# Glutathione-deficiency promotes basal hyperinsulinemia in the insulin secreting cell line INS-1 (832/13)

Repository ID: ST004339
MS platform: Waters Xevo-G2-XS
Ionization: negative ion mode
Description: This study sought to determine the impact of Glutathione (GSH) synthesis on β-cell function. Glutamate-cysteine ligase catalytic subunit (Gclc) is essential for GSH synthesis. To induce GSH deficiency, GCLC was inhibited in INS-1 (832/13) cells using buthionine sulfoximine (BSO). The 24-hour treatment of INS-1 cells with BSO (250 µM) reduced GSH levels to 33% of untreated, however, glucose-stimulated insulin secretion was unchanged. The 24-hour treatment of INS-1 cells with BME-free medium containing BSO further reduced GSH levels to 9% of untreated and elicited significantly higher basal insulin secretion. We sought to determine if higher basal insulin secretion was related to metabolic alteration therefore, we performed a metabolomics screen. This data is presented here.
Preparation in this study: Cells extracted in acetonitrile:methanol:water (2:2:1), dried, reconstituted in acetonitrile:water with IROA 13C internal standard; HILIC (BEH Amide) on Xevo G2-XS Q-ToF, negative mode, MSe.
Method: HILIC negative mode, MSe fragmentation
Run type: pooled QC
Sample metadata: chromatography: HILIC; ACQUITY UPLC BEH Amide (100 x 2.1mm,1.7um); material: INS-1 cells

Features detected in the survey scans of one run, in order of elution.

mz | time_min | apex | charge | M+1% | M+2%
968.658 | 1.74 | 2.5e3 | - | - | -
353.205 | 1.74 | 2.5e3 | - | - | -
1023.743 | 1.74 | 2.5e3 | 1 | 89 | -
447.258 | 1.74 | 2.4e3 | - | - | -
235.121 | 1.75 | 6.7e4 | - | - | -
122.071 | 1.75 | 1.4e4 | - | - | -
207.124 | 1.75 | 1.4e4 | - | - | -
301.107 | 1.75 | 1.2e4 | - | - | -
791.070 | 1.75 | 8.7e3 | - | - | -
971.704 | 1.75 | 2.5e3 | - | - | -
790.690 | 1.75 | 2.5e3 | - | - | -
776.830 | 1.77 | 2.6e4 | - | - | -
719.534 | 1.77 | 1.5e4 | - | - | -
234.064 | 1.77 | 6.5e3 | 2 | 33 | -
303.105 | 1.77 | 4.5e3 | - | - | -
241.572 | 1.77 | 2.5e3 | - | - | -
214.071 | 1.79 | 3.6e4 | - | - | -
884.570 | 1.79 | 5.7e3 | - | - | -
427.313 | 1.79 | 4.3e3 | - | - | -
657.448 | 1.79 | 3.7e3 | - | - | -
887.589 | 1.79 | 2.9e3 | - | - | -
645.449 | 1.80 | 2.9e4 | - | - | -
872.567 | 1.80 | 1.5e4 | - | - | -
643.434 | 1.80 | 1.2e4 | - | - | -
692.512 | 1.80 | 6.1e3 | - | - | -
684.460 | 1.80 | 5.4e3 | - | - | -
938.616 | 1.80 | 4.0e3 | 1 | 61 | -
351.247 | 1.80 | 2.4e3 | - | - | -
910.602 | 1.82 | 6.1e3 | - | - | -
163.018 | 1.82 | 5.8e3 | - | - | -
921.636 | 1.82 | 5.6e3 | - | - | -
675.482 | 1.82 | 4.0e3 | - | - | -
255.088 | 1.82 | 2.9e3 | - | - | -
335.165 | 1.84 | 6.7e3 | - | - | -
887.580 | 1.84 | 3.2e3 | - | - | -
208.042 | 1.84 | 3.1e3 | - | - | -
631.434 | 1.84 | 2.8e3 | - | - | -
121.029 | 1.86 | 7.3e4 | - | - | -
704.518 | 1.86 | 1.0e4 | - | - | -
644.437 | 1.86 | 6.7e3 | - | - | -
617.417 | 1.86 | 6.6e3 | 1 | 40 | -
131.070 | 1.86 | 6.5e3 | - | - | -
875.584 | 1.86 | 5.8e3 | - | - | -
901.595 | 1.86 | 5.6e3 | - | - | -
919.628 | 1.86 | 5.5e3 | - | - | -
916.609 | 1.86 | 5.5e3 | - | - | -
677.494 | 1.86 | 3.1e3 | - | - | -
399.249 | 1.86 | 2.9e3 | - | - | -
182.990 | 1.86 | 2.5e3 | - | - | -
930.624 | 1.87 | 1.7e4 | 1 | 54 | -
953.611 | 1.87 | 4.0e3 | - | - | -
391.224 | 1.87 | 3.5e3 | - | - | -
560.304 | 1.87 | 3.0e3 | - | - | -
915.602 | 1.87 | 2.7e3 | - | - | -
185.080 | 1.87 | 2.4e3 | - | - | -
928.608 | 1.89 | 2.2e4 | 1 | 60 | -
903.600 | 1.89 | 1.4e4 | - | - | -
874.565 | 1.89 | 1.1e4 | - | - | -
888.582 | 1.89 | 7.9e3 | - | - | -
954.624 | 1.89 | 7.1e3 | 1 | 63 | -
189.015 | 1.89 | 4.2e3 | - | - | -
658.450 | 1.89 | 3.3e3 | - | - | -
926.603 | 1.91 | 1.2e4 | 1 | 61 | -
873.570 | 1.91 | 8.4e3 | - | - | -
897.632 | 1.91 | 6.7e3 | - | - | -
948.600 | 1.91 | 5.4e3 | 1 | 59 | -
936.602 | 1.91 | 4.5e3 | 1 | 64 | 75
970.636 | 1.91 | 3.1e3 | - | - | -
287.143 | 1.91 | 2.7e3 | - | - | -
436.284 | 1.91 | 2.6e3 | - | - | -
662.476 | 1.92 | 2.9e4 | 1 | 35 | 10
660.462 | 1.92 | 1.4e4 | 1 | 40 | -
849.569 | 1.92 | 1.3e4 | - | - | -
676.492 | 1.92 | 8.2e3 | - | - | -
159.101 | 1.92 | 8.0e3 | - | - | -
809.570 | 1.92 | 6.9e3 | - | - | -
863.570 | 1.92 | 5.9e3 | - | - | -
135.970 | 1.92 | 5.1e3 | - | - | -
911.583 | 1.92 | 3.5e3 | - | - | -
619.429 | 1.92 | 2.5e3 | - | - | -
988.625 | 1.92 | 2.5e3 | - | - | -
902.595 | 1.94 | 2.7e4 | - | - | -
719.466 | 1.94 | 1.1e4 | - | - | -
265.149 | 1.94 | 9.3e3 | - | - | -
114.934 | 1.94 | 5.7e3 | - | - | -
733.505 | 1.94 | 4.9e3 | - | - | -
835.557 | 1.94 | 4.4e3 | - | - | -
986.632 | 1.94 | 2.6e3 | - | - | -
781.559 | 1.96 | 1.7e4 | - | - | -
709.482 | 1.96 | 5.4e3 | - | - | -
860.551 | 1.96 | 4.1e3 | - | - | -
708.491 | 1.96 | 4.0e3 | - | - | -
356.279 | 1.96 | 3.5e3 | - | - | -
561.317 | 1.96 | 2.8e3 | - | - | -
557.285 | 1.98 | 3.0e4 | 1 | 26 | -
917.599 | 1.98 | 3.2e3 | - | - | -
375.200 | 1.98 | 2.4e3 | - | - | -
783.543 | 1.99 | 8.1e3 | - | - | -
559.303 | 1.99 | 7.6e3 | - | - | -
694.463 | 1.99 | 5.6e3 | - | - | -
